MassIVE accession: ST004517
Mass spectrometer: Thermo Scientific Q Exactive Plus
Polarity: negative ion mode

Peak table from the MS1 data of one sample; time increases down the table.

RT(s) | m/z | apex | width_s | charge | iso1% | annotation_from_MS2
45 | 263.0974 | 1.4e6 | 2 | - | - |
46 | 145.0619 | 1.6e7 | 2 | 1 | 6 | C5H10N2O3 [M-H]-
46 | 118.0509 | 1.5e7 | 3 | - | - |
46 | 104.0353 | 1.4e7 | 3 | - | - |
46 | 176.0565 | 4.7e6 | 5 | - | - | C6H10NO5-
46 | 284.0988 | 4.5e6 | 4 | - | - |
46 | 96.9695 | 1.3e6 | 5 | - | - |
46 | 334.1258 | 1.2e6 | 5 | - | - |
46 | 207.9688 | 1.2e6 | 2 | - | - |
47 | 146.0458 | 1.3e8 | 3 | 1 | 5 | C5H8NO4-
47 | 124.0073 | 1.1e8 | 3 | 1 | 2 |
47 | 132.0302 | 4.3e7 | 3 | 1 | 4 | C4H6NO4-
47 | 174.0884 | 2.0e7 | 3 | 1 | 7 |
47 | 131.0826 | 1.4e7 | 3 | 1 | 4 |
47 | 102.0560 | 1.0e7 | 2 | - | - |
47 | 128.0353 | 1.0e7 | 3 | - | - |
47 | 298.1143 | 6.5e6 | 3 | 1 | 11 | C10H20NO9-
47 | 197.9400 | 5.7e6 | 2 | - | - |
47 | 259.0130 | 5.2e6 | 4 | 1 | 19 | C6H11O9S-
47 | 88.0404 | 4.7e6 | 3 | - | - |
47 | 108.9018 | 3.6e6 | 2 | - | - |
47 | 210.0652 | 3.6e6 | 2 | - | - |
47 | 148.0615 | 3.6e6 | 3 | - | - |
47 | 249.0220 | 3.5e6 | 2 | - | - |
47 | 219.9784 | 2.8e6 | 2 | - | - |
47 | 253.0565 | 2.6e6 | 4 | - | - |
47 | 110.8989 | 2.5e6 | 2 | - | - |
47 | 309.0161 | 2.0e6 | 2 | - | - |
47 | 199.9371 | 1.9e6 | 2 | - | - |
47 | 355.0883 | 1.5e6 | 6 | 1 | 15 |
47 | 248.0210 | 1.2e6 | 2 | - | - |
47 | 221.9754 | 1.2e6 | 3 | - | - |
48 | 215.0328 | 2.0e8 | 3 | 1 | 6 |
48 | 225.0617 | 3.3e7 | 4 | 1 | 7 |
48 | 124.9913 | 3.2e7 | 3 | 1 | 2 |
48 | 195.0511 | 2.0e7 | 4 | 1 | 5 | C6H12O7 [M-H]-
48 | 291.0487 | 8.3e6 | 3 | - | - | C7H16O10P-
48 | 110.9852 | 8.0e6 | 3 | - | - |
48 | 155.0020 | 7.6e6 | 3 | - | - |
48 | 245.0434 | 7.5e6 | 3 | - | - |
48 | 377.0856 | 6.0e6 | 3 | 1 | 16 |
48 | 304.0708 | 5.2e6 | 3 | - | - |
48 | 113.0244 | 4.0e6 | 5 | - | - |
48 | 161.0456 | 3.7e6 | 7 | - | - |
48 | 326.1093 | 3.5e6 | 3 | - | - |
48 | 247.0404 | 2.3e6 | 2 | - | - |
48 | 143.0350 | 2.2e6 | 5 | - | - |
48 | 275.0541 | 1.8e6 | 3 | - | - |
48 | 175.0725 | 1.7e6 | 3 | - | - |
48 | 155.0462 | 1.6e6 | 5 | - | - |
48 | 354.1517 | 1.6e6 | 3 | - | - |
48 | 239.0774 | 1.6e6 | 4 | - | - |
48 | 233.0780 | 1.5e6 | 4 | - | - |
48 | 118.9307 | 1.5e6 | 5 | - | - |
48 | 466.1234 | 1.4e6 | 3 | - | - |
48 | 173.0932 | 1.4e6 | 6 | - | - |
48 | 580.1648 | 1.3e6 | 3 | - | - |
48 | 94.9808 | 1.3e6 | 3 | - | - |
48 | 189.0882 | 1.2e6 | 2 | - | - |
48 | 219.0986 | 1.2e6 | 3 | - | - |
48 | 165.0404 | 6.7e7 | 3 | 1 | 5 | C5H9O6-
48 | 139.0071 | 4.9e7 | 2 | 1 | 3 |
48 | 179.0562 | 3.8e7 | 5 | 1 | 6 |
48 | 193.0354 | 1.6e7 | 4 | 1 | 7 |
48 | 462.0924 | 1.3e7 | 3 | 1 | 16 |
48 | 386.1306 | 7.1e6 | 2 | - | - |
48 | 89.0244 | 6.4e6 | 5 | - | - |
48 | 170.9970 | 4.8e6 | 3 | - | - |
48 | 159.0775 | 3.2e6 | 2 | - | - |
48 | 325.1253 | 2.7e6 | 4 | - | - |
48 | 387.1146 | 2.3e6 | 5 | - | - |
48 | 418.1124 | 2.2e6 | 4 | - | - |
48 | 185.0223 | 2.1e6 | 4 | - | - |
48 | 274.1047 | 2.1e6 | 4 | - | - |
48 | 351.0571 | 1.6e6 | 3 | - | - |
49 | 256.0595 | 6.6e7 | 3 | 1 | 8 |
49 | 308.0989 | 3.2e7 | 3 | 1 | 11 | C11H18NO9-
49 | 283.0784 | 3.0e7 | 2 | 1 | 9 |
49 | 266.0883 | 2.2e7 | 4 | 1 | 11 | C9H16NO8-
49 | 135.0300 | 1.5e7 | 5 | - | - | C4H7O5-
49 | 207.0511 | 6.9e6 | 4 | 1 | 9 | C7H11O7-
49 | 356.1200 | 5.5e6 | 3 | - | - |
49 | 345.0971 | 5.0e6 | 3 | - | - |
49 | 428.1410 | 4.5e6 | 3 | - | - |
49 | 367.1359 | 4.2e6 | 3 | - | - |
49 | 339.1411 | 3.8e6 | 5 | - | - |
49 | 300.0396 | 3.0e6 | 3 | - | - |
49 | 101.0244 | 2.8e6 | 7 | - | - |
49 | 242.0520 | 2.6e6 | 5 | - | - |
49 | 285.1094 | 2.5e6 | 2 | - | - |
49 | 346.0816 | 1.9e6 | 3 | - | - |
49 | 433.1134 | 1.6e6 | 5 | - | - |
49 | 332.0754 | 1.5e6 | 3 | - | - |
49 | 247.0937 | 1.5e6 | 4 | - | - |
49 | 187.1089 | 1.3e6 | 5 | - | - |
50 | 191.0562 | 4.9e7 | 3 | 1 | 7 |
50 | 412.1461 | 2.0e7 | 2 | - | - |
50 | 209.0668 | 9.4e6 | 4 | 1 | 6 |
50 | 220.0828 | 8.6e6 | 4 | 1 | 8 | C8H14NO6-
50 | 119.0349 | 8.0e6 | 6 | 1 | 5 |
50 | 262.0570 | 7.5e6 | 3 | - | - | C9H12NO8-
50 | 371.1196 | 4.9e6 | 3 | - | - |
50 | 398.1305 | 3.8e6 | 3 | - | - |
50 | 369.1039 | 3.4e6 | 4 | 1 | 14 |
50 | 236.0777 | 3.1e6 | 3 | - | - |
50 | 217.0831 | 2.6e6 | 4 | - | - |
50 | 400.1462 | 2.4e6 | 3 | - | - |
50 | 357.1042 | 1.4e6 | 5 | - | - |
50 | 275.0887 | 1.4e6 | 3 | - | - |
50 | 100.0403 | 1.3e6 | 3 | - | - |
51 | 133.0142 | 7.1e7 | 3 | - | - | C4H5O5-
51 | 155.0099 | 1.3e7 | 2 | - | - | C5H3N2O4-
51 | 149.0455 | 1.2e7 | 3 | 1 | 5 |
51 | 163.0613 | 1.2e7 | 3 | - | - | C6H11O5-
51 | 111.0200 | 9.7e6 | 3 | - | - |
51 | 177.0405 | 9.5e6 | 4 | 1 | 6 |
51 | 191.0199 | 8.1e6 | 3 | 1 | 6 |
51 | 353.0727 | 7.2e6 | 2 | - | - |
51 | 203.0675 | 6.9e6 | 5 | 1 | 8 |
51 | 333.0957 | 6.1e6 | 3 | - | - | C10H22O10P-
51 | 193.0718 | 6.1e6 | 3 | - | - |
51 | 115.0036 | 4.7e6 | 3 | - | - |
51 | 237.0617 | 3.3e6 | 5 | 1 | 8 |
51 | 166.0180 | 3.2e6 | 2 | - | - |
51 | 205.0354 | 2.6e6 | 3 | - | - |
51 | 139.0513 | 2.6e6 | 4 | - | - |
51 | 223.0460 | 2.6e6 | 3 | - | - |
51 | 643.1730 | 2.3e6 | 4 | 1 | 21 |
51 | 445.1565 | 2.1e6 | 3 | - | - |
51 | 163.0250 | 2.1e6 | 3 | - | - |
51 | 190.0722 | 2.1e6 | 7 | - | - |
51 | 204.0878 | 2.0e6 | 3 | - | - |
51 | 423.1621 | 1.7e6 | 4 | - | - |
51 | 255.0547 | 1.7e6 | 2 | - | - |
51 | 235.0460 | 1.6e6 | 3 | - | - |
51 | 221.0668 | 1.5e6 | 4 | - | - |
51 | 187.0362 | 1.4e6 | 5 | - | - |
51 | 234.0621 | 1.3e6 | 2 | - | - |
51 | 267.0725 | 1.3e6 | 6 | - | - |
51 | 105.0193 | 1.3e6 | 7 | - | - |
51 | 137.0356 | 1.3e6 | 4 | - | - |
51 | 184.0728 | 1.2e6 | 3 | - | - |
51 | 231.0987 | 1.2e6 | 4 | - | - |
51 | 147.0299 | 4.2e7 | 3 | - | - |
51 | 174.0408 | 3.3e7 | 3 | 1 | 6 |
51 | 202.0722 | 2.3e7 | 3 | 1 | 8 | C8H12NO5-
51 | 188.0566 | 1.7e7 | 3 | 1 | 7 | N-acetyl-dl-glutamic acid, C7H11NO5 [M-H]-
51 | 290.0882 | 1.3e7 | 3 | - | - | C11H16NO8-
51 | 251.0774 | 9.6e6 | 3 | - | - | C9H15O8-
51 | 175.0612 | 7.0e6 | 5 | - | - |
51 | 129.0194 | 6.4e6 | 3 | - | - |
51 | 292.1039 | 2.1e6 | 3 | - | - |
51 | 245.1144 | 2.0e6 | 3 | - | - |
51 | 160.0616 | 1.4e6 | 6 | - | - |
51 | 130.0510 | 1.4e6 | 3 | - | - |
51 | 186.0409 | 1.3e6 | 3 | - | - |
51 | 204.0514 | 1.2e6 | 3 | - | - |
52 | 159.0663 | 1.4e7 | 5 | 1 | 7 |
52 | 103.0037 | 1.0e7 | 3 | 1 | 3 |
52 | 87.0087 | 2.9e6 | 5 | - | - |
52 | 218.0671 | 2.7e6 | 5 | 1 | 11 | C8H12NO6-
52 | 182.0460 | 2.4e6 | 4 | - | - |
52 | 205.0718 | 2.1e6 | 4 | - | - | C8H13O6-
52 | 189.0406 | 1.8e6 | 5 | - | - |
52 | 324.0937 | 1.4e6 | 4 | - | - | C11H18NO10-
53 | 269.0879 | 2.0e7 | 5 | 1 | 10 | C9H17O9-
53 | 310.1144 | 1.4e7 | 5 | 1 | 12 | C11H20NO9-
53 | 173.0092 | 2.1e6 | 5 | - | - |
53 | 172.9858 | 1.5e6 | 5 | - | - |
54 | 217.0120 | 7.6e6 | 5 | 1 | 6 |
54 | 175.0248 | 5.7e6 | 5 | 1 | 7 | Tricarballylic acid, C6H8O6 [M-H]-
54 | 249.0981 | 2.8e6 | 4 | 1 | 13 |
54 | 201.0381 | 1.7e6 | 5 | - | - |
54 | 89.0244 | 3.4e8 | 4 | 1 | 3 |
54 | 133.0506 | 6.7e6 | 4 | 1 | 5 |
54 | 331.1147 | 1.3e6 | 5 | - | - |
55 | 338.1093 | 2.0e6 | 5 | 1 | 15 | C12H20NO10-
55 | 130.0873 | 1.2e6 | 5 | - | - |
56 | 245.0069 | 2.0e6 | 6 | 1 | 7 |
56 | 89.0277 | 1.3e6 | 8 | - | - |
57 | 117.0193 | 6.8e7 | 5 | 1 | 4 |
57 | 273.0019 | 1.7e6 | 5 | 1 | 11 |
57 | 99.0088 | 1.2e6 | 6 | - | - | C4H3O3-
58 | 89.0244 | 1.6e8 | 6 | - | - |
59 | 169.0143 | 1.2e6 | 7 | 1 | 8 |
61 | 225.0882 | 1.5e6 | 8 | 1 | 10 |
65 | 89.0244 | 1.9e7 | 4 | - | - |
69 | 89.0244 | 1.1e7 | 4 | - | - |
74 | 133.0142 | 3.7e6 | 6 | 1 | 4 |
75 | 175.0612 | 2.6e6 | 4 | 1 | 7 | C7H11O5-
76 | 89.0244 | 2.1e8 | 3 | 1 | 0 |
76 | 89.0243 | 6.1e8 | 2 | 1 | 0 |
76 | 147.0298 | 7.0e7 | 3 | 1 | 5 |
76 | 151.0260 | 4.0e7 | 3 | 1 | 4 |
76 | 174.0407 | 3.6e7 | 3 | 1 | 6 |
76 | 202.0721 | 2.6e7 | 3 | 1 | 7 |
76 | 251.0772 | 1.4e7 | 3 | 1 | 9 | C9H15O8-
76 | 135.0312 | 1.2e7 | 3 | 1 | 5 | C5H3N4O-
76 | 129.0193 | 1.1e7 | 3 | 1 | 4 |
76 | 128.0352 | 1.1e7 | 3 | 1 | 5 |
76 | 163.0612 | 1.0e7 | 3 | 1 | 5 | C6H11O5-
76 | 290.0880 | 9.2e6 | 3 | 1 | 12 | C11H16NO8-
76 | 191.0197 | 6.9e6 | 3 | - | - | Citric acid, C6H8O7 [M-H]-
76 | 111.0199 | 5.3e6 | 3 | 1 | 5 |
76 | 103.0036 | 3.3e6 | 3 | - | - |
76 | 179.0561 | 2.9e6 | 3 | - | - |
76 | 353.0725 | 2.7e6 | 3 | 1 | 10 | C12H17O12-
76 | 155.0462 | 2.4e6 | 3 | 1 | 5 | C6H7N2O3-
76 | 203.0674 | 2.4e6 | 3 | 1 | 6 |
76 | 260.0775 | 2.4e6 | 3 | 1 | 14 | C10H14NO7-
76 | 167.0209 | 2.2e6 | 3 | - | - |
76 | 155.0098 | 2.1e6 | 3 | - | - |
76 | 333.0944 | 2.1e6 | 3 | 1 | 9 |
76 | 173.0091 | 1.9e6 | 3 | - | - |
76 | 160.0615 | 1.9e6 | 3 | - | - |
76 | 87.0087 | 1.9e6 | 3 | - | - |
76 | 177.0404 | 1.7e6 | 3 | - | - | C6H9O6-
76 | 186.0408 | 1.7e6 | 3 | 1 | 15 |
76 | 204.0876 | 1.6e6 | 3 | - | - |
76 | 130.0508 | 1.5e6 | 3 | - | - |
76 | 193.0716 | 1.5e6 | 3 | - | - |
76 | 203.0197 | 1.5e6 | 3 | - | - |
76 | 161.0454 | 1.4e6 | 3 | - | - |
76 | 489.1823 | 1.2e6 | 3 | 1 | 17 | C18H33O15-
76 | 101.0243 | 1.2e6 | 3 | - | - |
76 | 122.0247 | 1.2e6 | 3 | - | - |
76 | 204.0513 | 1.2e6 | 3 | - | - |
76 | 225.0628 | 1.1e6 | 3 | - | - |
77 | 90.0277 | 9.6e6 | 4 | 1 | 1 |
77 | 133.0506 | 9.2e6 | 3 | 1 | 5 |
77 | 160.0437 | 1.8e6 | 4 | - | - |
80 | 89.0244 | 1.1e8 | 4 | - | - |
80 | 188.0564 | 3.0e7 | 5 | 1 | 7 |
80 | 159.0662 | 1.2e7 | 2 | - | - |
80 | 173.0819 | 1.5e6 | 5 | 1 | 8 |
82 | 180.0666 | 1.7e7 | 4 | 1 | 10 |
82 | 249.0980 | 3.6e6 | 5 | 1 | 11 | C10H17O7-
82 | 303.0833 | 2.1e6 | 5 | 1 | 12 | spaglumic acid, C11H16N2O8 [M-H]-
82 | 340.1400 | 1.9e6 | 4 | 1 | 19 | C16H22NO7-
82 | 245.1143 | 1.3e6 | 4 | 1 | 11 |
83 | 159.0662 | 7.2e7 | 4 | 1 | 8 |
83 | 205.0717 | 1.1e7 | 5 | 1 | 9 | C8H13O6-
83 | 189.0405 | 2.5e6 | 5 | 1 | 7 | C7H9O6-
83 | 118.0226 | 1.4e6 | 3 | - | - |
86 | 115.0036 | 1.2e6 | 5 | 1 | 5 |
87 | 175.0247 | 6.4e6 | 6 | 1 | 7 | Tricarballylic acid, C6H8O6 [M-H]-
88 | 147.0298 | 2.2e7 | 5 | 1 | 6 |
88 | 89.0244 | 1.4e7 | 7 | - | - |
88 | 292.1038 | 2.6e6 | 5 | 1 | 11 |
89 | 117.0192 | 8.4e7 | 6 | 1 | 5 |
89 | 99.0087 | 1.7e6 | 5 | 1 | 3 |
90 | 222.0408 | 1.8e6 | 6 | 1 | 9 |
90 | 218.0670 | 3.4e6 | 5 | 1 | 9 |
91 | 173.0931 | 1.4e6 | 5 | 1 | 7 |
92 | 103.0401 | 2.0e6 | 5 | 1 | 3 |
93 | 231.0988 | 1.2e6 | 5 | 1 | 9 |
94 | 89.0245 | 9.1e6 | 8 | - | - |
95 | 245.1144 | 1.8e6 | 5 | 1 | 11 | C10H17N2O5-
96 | 188.0566 | 1.7e6 | 5 | 1 | 7 | C7H10NO5-
97 | 130.0874 | 3.6e6 | 5 | 1 | 6 |
97 | 133.0507 | 2.6e6 | 5 | 1 | 4 |
98 | 161.0457 | 3.5e6 | 6 | 1 | 6 | C6H9O5-
99 | 125.0357 | 2.0e6 | 7 | 1 | 5 |
102 | 89.0245 | 6.9e6 | 2 | - | - |
103 | 89.0245 | 7.0e6 | 5 | - | - |
104 | 251.0788 | 1.9e6 | 6 | 1 | 10 |
104 | 180.0529 | 1.3e6 | 6 | 1 | 6 |
104 | 182.0461 | 1.5e6 | 8 | 1 | 8 |
107 | 103.0401 | 1.7e6 | 3 | - | - |
107 | 89.0245 | 6.3e6 | 12 | - | - |
116 | 103.0402 | 4.3e6 | 6 | 1 | 4 |
120 | 89.0245 | 5.1e6 | 5 | - | - |
121 | 169.0145 | 1.5e6 | 6 | 1 | 7 |
125 | 89.0245 | 4.8e6 | 8 | - | - |
129 | 89.0246 | 4.4e6 | 2 | - | - |
134 | 131.0351 | 1.6e6 | 7 | 1 | 6 |
137 | 89.0246 | 4.2e6 | 3 | - | - |
143 | 89.0246 | 3.9e6 | 2 | - | - |
144 | 164.0720 | 1.2e6 | 3 | - | - |
145 | 165.0420 | 1.4e6 | 7 | 1 | 6 |
149 | 164.0720 | 3.6e6 | 5 | - | - |
150 | 89.0245 | 4.4e6 | 8 | - | - |
150 | 277.0868 | 1.3e6 | 7 | 1 | 10 |
150 | 183.0302 | 1.4e6 | 8 | 1 | 9 |
155 | 164.0720 | 5.7e6 | 5 | - | - | C9H10NO2-
155 | 89.0246 | 3.8e6 | 3 | - | - |
158 | 287.0890 | 2.5e6 | 10 | 1 | 11 | C11H15N2O7-
158 | 241.0835 | 1.3e6 | 10 | 1 | 10 |
158 | 304.0792 | 1.7e6 | 9 | 1 | 10 |
162 | 164.0721 | 1.3e7 | 8 | 1 | 10 |
163 | 89.0246 | 4.0e6 | 4 | - | - |
164 | 89.0246 | 3.9e6 | 2 | - | - |
167 | 89.0247 | 3.6e6 | 3 | - | - |
170 | 89.0246 | 3.7e6 | 5 | - | - |
173 | 161.0460 | 1.3e6 | 5 | 1 | 7 |
175 | 89.0246 | 3.5e6 | 7 | - | - |
186 | 131.0353 | 1.2e6 | 8 | 1 | 6 |
186 | 89.0246 | 3.5e6 | 4 | - | - |
187 | 89.0246 | 3.2e6 | 2 | - | - |
189 | 89.0246 | 3.5e6 | 3 | - | - |
192 | 225.0887 | 2.6e6 | 10 | 1 | 11 | C10H13N2O4-
193 | 89.0246 | 3.5e6 | 10 | - | - |
193 | 187.1093 | 1.8e6 | 8 | 1 | 9 |
202 | 89.0246 | 3.5e6 | 1 | - | - |
203 | 89.0246 | 3.3e6 | 8 | - | - |
205 | 218.1039 | 3.2e6 | 9 | 1 | 10 | pantothenic acid, C9H17NO5 [M-H]-
208 | 204.1245 | 4.4e6 | 10 | 1 | 10 | C9H18NO4-
209 | 89.0246 | 3.0e6 | 2 | - | - |
221 | 187.1093 | 1.4e6 | 6 | 1 | 9 |
222 | 89.0247 | 3.0e6 | 2 | - | - |
233 | 117.0559 | 3.0e6 | 4 | - | - |
233 | 153.0196 | 1.8e6 | 5 | - | - |
234 | 206.0463 | 3.2e6 | 5 | 1 | 10 |
234 | 89.0246 | 3.2e6 | 6 | - | - |
236 | 153.0197 | 2.8e6 | 4 | 1 | 7 |
239 | 149.0281 | 1.4e6 | 5 | - | - |
239 | 117.0559 | 7.5e6 | 6 | - | - |
239 | 89.0246 | 3.3e6 | 6 | - | - |
243 | 117.0559 | 8.4e6 | 4 | - | - |
249 | 117.0558 | 2.9e7 | 5 | 1 | 5 |
249 | 149.0280 | 2.7e6 | 10 | - | - |
250 | 89.0245 | 3.1e6 | 5 | - | - |
250 | 118.0592 | 1.5e6 | 2 | 1 | 2 |
252 | 145.0509 | 1.3e6 | 4 | 1 | 6 |
253 | 89.0246 | 2.9e6 | 2 | - | - |
253 | 149.0280 | 7.0e6 | 5 | 1 | 5 |
257 | 89.0246 | 2.8e6 | 3 | - | - |
259 | 89.0246 | 2.8e6 | 2 | - | - |
264 | 161.0823 | 1.9e6 | 2 | 1 | 7 |
264 | 123.0454 | 2.1e6 | 8 | - | - |
265 | 89.0246 | 3.1e6 | 9 | - | - |
267 | 123.0453 | 5.4e6 | 4 | 1 | 7 |
268 | 321.0621 | 1.1e6 | 5 | 1 | 17 |
271 | 183.0302 | 2.7e6 | 5 | 1 | 8 |
272 | 203.0830 | 1.5e7 | 4 | 1 | 12 |
273 | 251.1141 | 1.9e6 | 3 | 1 | 11 |
273 | 89.0246 | 2.6e6 | 5 | - | - |
274 | 181.0509 | 2.1e7 | 4 | 1 | 10 |
274 | 227.1406 | 2.5e6 | 10 | 1 | 12 |
282 | 89.0246 | 2.6e6 | 3 | - | - |
283 | 89.0246 | 2.6e6 | 5 | - | - |
290 | 216.0882 | 3.1e6 | 4 | 1 | 9 | C9H14NO5-
291 | 89.0246 | 2.7e6 | 4 | - | - |
292 | 261.0078 | 2.3e6 | 3 | 1 | 10 |
294 | 209.0935 | 1.3e6 | 3 | 1 | 11 |
298 | 89.0246 | 2.4e6 | 4 | - | - |
299 | 129.0559 | 2.2e6 | 6 | 1 | 6 |
300 | 89.0245 | 2.6e6 | 4 | - | - |
303 | 89.0246 | 2.7e6 | 3 | - | - |
304 | 175.0614 | 1.9e6 | 4 | 1 | 7 |
306 | 223.0616 | 3.0e6 | 4 | 1 | 11 | C11H11O5-
306 | 89.0245 | 2.7e6 | 13 | - | - |
308 | 137.0246 | 1.6e6 | 5 | 1 | 7 |
308 | 295.1402 | 2.0e6 | 3 | 1 | 13 |
316 | 161.0822 | 2.2e6 | 3 | 1 | 7 |
321 | 258.9921 | 4.6e6 | 4 | 1 | 9 |
321 | 206.0462 | 4.1e6 | 4 | 1 | 11 |
327 | 181.0508 | 1.2e7 | 4 | 1 | 10 |
329 | 273.0079 | 1.7e6 | 3 | 1 | 10 |
329 | 129.0559 | 2.6e6 | 7 | 1 | 6 |
329 | 245.0128 | 1.6e6 | 3 | 1 | 9 |
330 | 165.0195 | 2.4e6 | 4 | - | - |
331 | 405.2245 | 3.1e6 | 9 | 1 | 19 |
332 | 165.0194 | 2.7e6 | 2 | - | - |
336 | 339.1665 | 2.0e6 | 3 | 1 | 15 |
336 | 268.1354 | 3.7e6 | 4 | 1 | 14 |
338 | 335.0776 | 1.2e6 | 4 | 1 | 17 |
338 | 289.0721 | 1.2e6 | 3 | 1 | 16 |
340 | 305.0703 | 2.0e6 | 3 | 1 | 12 |
340 | 121.0296 | 1.9e6 | 3 | 1 | 7 |
341 | 165.0194 | 1.2e7 | 3 | 1 | 9 |
342 | 229.0985 | 3.2e6 | 3 | 1 | 14 |
344 | 179.0352 | 2.1e6 | 3 | 1 | 9 |
359 | 383.1926 | 1.9e6 | 3 | 1 | 17 |
360 | 285.1709 | 6.1e6 | 4 | 1 | 15 |
364 | 131.0714 | 2.3e7 | 4 | - | - | C6H11O3-
370 | 160.0405 | 2.1e6 | 4 | 1 | 8 |
375 | 131.0713 | 4.3e7 | 4 | 1 | 7 |
379 | 427.2188 | 1.6e6 | 3 | 1 | 20 |
383 | 190.0512 | 1.8e6 | 3 | 1 | 11 |
386 | 187.0072 | 1.2e6 | 4 | 1 | 7 |
392 | 261.1345 | 2.8e6 | 3 | 1 | 13 |
393 | 225.1135 | 2.0e6 | 6 | 1 | 12 |
393 | 159.0664 | 1.5e6 | 3 | 1 | 7 |
397 | 367.1036 | 4.8e6 | 3 | 1 | 19 |
397 | 471.2448 | 1.6e6 | 3 | 1 | 23 |
398 | 319.0937 | 3.5e6 | 3 | 1 | 17 |
398 | 189.0770 | 1.3e6 | 3 | 1 | 9 |
400 | 209.0457 | 2.5e6 | 3 | 1 | 11 |
401 | 89.0245 | 2.1e6 | 2 | - | - |
405 | 319.0938 | 3.0e6 | 3 | 1 | 17 | C15H15N2O6-
409 | 165.0558 | 2.9e6 | 3 | - | - | C9H9O3-
413 | 165.0557 | 9.3e6 | 3 | - | - |
413 | 515.2711 | 1.6e6 | 3 | 1 | 23 |
414 | 321.1457 | 3.0e6 | 6 | 1 | 18 |
415 | 173.0819 | 2.9e6 | 3 | 1 | 8 |
419 | 165.0556 | 4.6e7 | 4 | - | - |
420 | 89.0244 | 2.6e6 | 11 | - | - |
421 | 121.0658 | 1.8e6 | 6 | - | - |
421 | 165.0556 | 6.3e7 | 4 | - | - |
